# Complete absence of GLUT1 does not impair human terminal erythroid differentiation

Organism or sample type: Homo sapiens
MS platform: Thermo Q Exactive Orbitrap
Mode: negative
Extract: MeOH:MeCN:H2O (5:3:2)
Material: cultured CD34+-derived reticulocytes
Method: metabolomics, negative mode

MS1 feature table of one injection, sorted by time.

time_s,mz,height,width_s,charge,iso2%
125,583.3849,6.1e4,1,-,-
125,446.1699,5.8e4,15,-,-
125,297.1533,5.8e4,2,-,-
125,607.4762,5.6e4,2,1,-
125,69.4204,5.5e4,1,-,-
125,677.5487,4.8e4,1,1,-
125,150.8883,4.8e4,2,-,-
125,751.5760,4.6e4,1,-,-
125,175.1116,4.6e4,1,-,-
125,291.1597,4.5e4,1,-,-
125,217.1592,4.4e4,1,-,-
125,661.3629,4.3e4,1,-,-
125,233.1903,4.0e4,1,-,-
125,749.5308,4.0e4,2,-,-
125,584.3872,3.9e4,1,-,-
125,919.7595,3.2e4,1,-,-
125,662.3651,3.1e4,1,-,-
125,180.0323,2.8e4,2,-,-
125,253.1808,2.5e4,4,-,-
125,194.9047,2.4e4,3,-,-
125,335.1396,2.4e4,3,-,-
125,335.2225,2.2e4,3,-,-
125,699.4772,2.2e4,2,-,-
125,712.4845,2.0e4,2,-,-
125,685.9629,1.8e4,2,-,-
125,361.1421,1.8e4,3,-,-
125,295.0858,1.7e4,3,-,-
125,806.4973,1.4e4,9,-,-
125,417.2675,1.4e4,11,-,-
125,185.0807,1.0e4,5,-,-
126,359.1840,2.4e4,3,-,-
126,315.1364,2.0e4,2,-,-
126,362.1584,1.7e4,3,-,-
126,843.5509,1.6e4,14,-,-
126,346.1714,1.5e4,3,-,-
126,714.5069,1.0e4,7,-,-
126,428.8734,3.2e4,1,-,-
126,327.2175,1.8e4,4,-,-
126,195.0441,8.7e3,7,-,-
127,181.1586,3.6e4,3,-,-
127,794.5045,1.5e4,2,-,-
127,447.1715,1.4e4,13,-,-
127,257.2118,1.3e4,11,-,-
127,289.1807,3.9e4,1,-,-
127,323.1861,3.4e4,1,-,-
127,830.5917,1.1e4,5,-,-
127,220.1461,1.1e4,3,-,-
127,832.5143,1.1e4,2,-,-
127,337.2378,1.0e4,2,-,-
127,307.0773,6.1e3,3,-,-
127,359.0838,6.8e4,2,-,-
127,92.9997,5.7e4,2,-,-
127,869.5329,4.3e4,3,-,-
127,247.1699,4.1e4,2,-,-
127,301.0406,3.4e4,1,-,-
127,804.5736,2.8e4,4,-,-
127,379.2158,2.6e4,3,-,-
127,373.0448,2.2e4,2,-,-
127,828.5702,1.6e4,3,-,-
127,315.2537,1.4e4,2,-,-
127,357.1227,1.2e4,3,-,-
127,744.1401,1.2e4,5,-,-
127,684.4545,1.2e4,1,-,-
127,150.0080,1.1e4,5,-,-
127,371.2257,1.1e4,5,-,-
127,765.5582,9.4e3,2,-,-
127,724.5273,9.0e3,7,-,-
127,343.2292,7.5e3,4,-,-
128,257.1755,6.3e4,2,-,-
128,361.0805,1.1e4,2,-,-
128,173.1171,7.4e3,7,-,-
128,819.5178,6.4e4,3,1,-
128,183.1379,1.9e4,5,-,-
128,267.1963,1.4e4,7,-,-
128,371.1378,8.1e3,4,-,-
128,378.2757,6.2e3,5,-,-
128,325.2382,5.9e3,3,-,-
128,421.2623,5.1e3,4,-,-
128,113.0228,4.5e3,3,-,-
129,366.1654,3.9e4,17,-,-
129,846.5363,3.3e4,4,-,-
129,870.5362,2.6e4,3,-,-
129,568.3614,2.5e4,6,-,-
129,357.2463,2.4e4,13,-,-
129,150.8882,2.2e4,5,-,-
129,367.1599,2.1e4,14,-,-
129,315.1963,1.9e4,4,-,-
129,769.5020,1.4e4,2,-,-
129,582.3775,9.4e3,6,-,-
129,805.5777,8.9e3,6,-,-
129,423.2699,7.4e3,6,-,-
129,791.5423,7.0e3,4,-,-
129,169.0858,6.3e3,6,-,-
129,241.0384,6.2e4,3,-,-
129,329.1607,5.9e4,2,-,-
129,313.1807,5.0e4,2,-,-
129,375.1661,4.3e4,2,-,-
129,477.3430,3.2e4,2,-,-
129,239.1647,3.0e4,3,-,-
129,499.0714,2.1e4,2,-,-
129,365.1380,2.1e4,2,-,-
129,225.0070,2.0e4,2,-,-
129,242.0377,1.3e4,2,-,-
129,501.0690,1.0e4,2,-,-
129,207.1382,9.8e3,4,-,-
129,167.0189,3.7e4,3,-,-
129,445.0844,2.4e4,2,-,-
129,463.0950,1.4e4,1,-,-
129,225.0311,1.1e4,5,-,-
129,526.0901,9.8e3,2,-,-
129,372.0659,8.1e3,3,-,-
130,845.5328,6.6e4,5,-,-
130,857.5180,2.7e4,3,1,-
130,340.2390,7.9e3,5,-,-
130,724.9880,6.6e3,3,-,-
130,339.2536,6.5e3,2,-,-
130,327.2539,6.2e3,3,-,-
130,319.2275,3.1e4,3,-,-
130,257.1543,2.7e4,2,-,-
130,243.1960,1.8e4,3,-,-
130,325.2565,8.7e3,14,-,-
130,117.0541,4.4e3,4,-,-
131,500.2778,6.1e4,3,1,-
131,221.1540,3.0e4,3,-,-
132,795.5172,3.7e4,3,1,-
132,871.5486,3.2e4,5,1,-
132,339.2357,3.2e4,10,-,-
132,381.1953,2.6e4,11,-,-
132,883.5339,1.8e4,5,-,-
132,353.2080,1.8e4,9,-,-
132,427.2182,1.4e4,4,-,-
132,508.1914,1.1e4,10,-,-
132,615.3595,1.0e4,7,-,-
132,367.2242,9.8e3,5,-,-
132,133.9903,9.5e3,4,-,-
132,473.4015,9.3e3,6,-,-
132,373.2775,8.7e3,7,-,-
132,611.4018,8.3e3,5,-,-
132,419.2830,8.3e3,7,-,-
132,122.9742,6.9e3,5,-,-
132,593.3922,5.5e3,4,-,-
132,201.0759,5.3e3,3,-,-
132,635.3351,4.1e4,2,-,-
132,423.1118,3.4e4,2,-,-
132,319.1398,2.9e4,2,-,-
132,437.1273,2.6e4,2,-,-
132,564.3437,2.1e4,3,1,-
132,333.1556,1.3e4,2,-,-
132,165.0181,8.3e3,6,-,-
132,199.1330,7.7e3,5,-,-
133,452.2934,1.1e4,4,-,-
133,110.9984,8.6e3,5,-,-
133,156.9433,7.5e3,5,-,-
133,441.2627,6.5e3,4,-,-
133,378.3035,5.8e3,4,-,-
133,671.4472,5.0e3,4,-,-
133,367.2137,3.4e4,14,-,-
133,363.1845,2.8e4,16,1,-
133,307.2016,2.7e4,15,-,-
133,197.1537,2.6e4,5,-,-
133,291.1600,1.9e4,2,-,-
133,355.2486,1.2e4,3,-,-
133,118.9312,1.1e4,4,-,-
133,475.3902,1.1e4,7,-,-
133,245.1025,9.3e3,5,-,-
133,392.3193,8.8e3,4,-,-
133,281.2119,7.6e3,8,-,-
133,155.0700,7.6e3,6,-,-
133,98.0231,7.6e3,4,-,-
133,131.0699,6.9e3,4,-,-
133,85.0278,5.9e3,7,-,-
133,581.3583,5.9e3,2,-,-
133,247.1698,4.8e4,2,-,-
133,455.2677,2.9e4,17,1,-
133,291.1962,1.6e4,2,-,-
133,515.4492,1.5e4,3,-,-
133,468.2334,1.4e4,5,-,-
133,521.2187,9.2e3,8,-,-
134,821.5328,3.8e4,5,1,-
134,509.2605,1.5e4,5,-,-
134,344.2701,9.2e3,15,-,-
134,381.2597,8.0e3,11,-,-
134,169.0336,4.5e4,2,-,-
134,211.0454,4.5e4,2,-,-
134,118.9608,4.1e4,2,-,-
134,742.5386,3.0e4,5,-,-
134,427.0678,2.6e4,1,-,-
134,133.9846,2.1e4,1,-,-
134,134.9924,2.0e4,2,-,-
134,285.2432,1.4e4,5,-,-
134,75.9887,1.3e4,1,-,-
134,722.5124,1.3e4,10,-,-
134,740.5198,5.4e4,24,1,-
134,313.2381,4.3e4,3,-,-
134,847.5487,3.4e4,5,1,31
134,711.9791,3.0e4,2,-,-
134,774.5453,2.9e4,2,-,-
134,790.5373,2.3e4,3,-,-
134,379.2157,2.3e4,2,-,-
134,507.1898,2.2e4,5,-,-
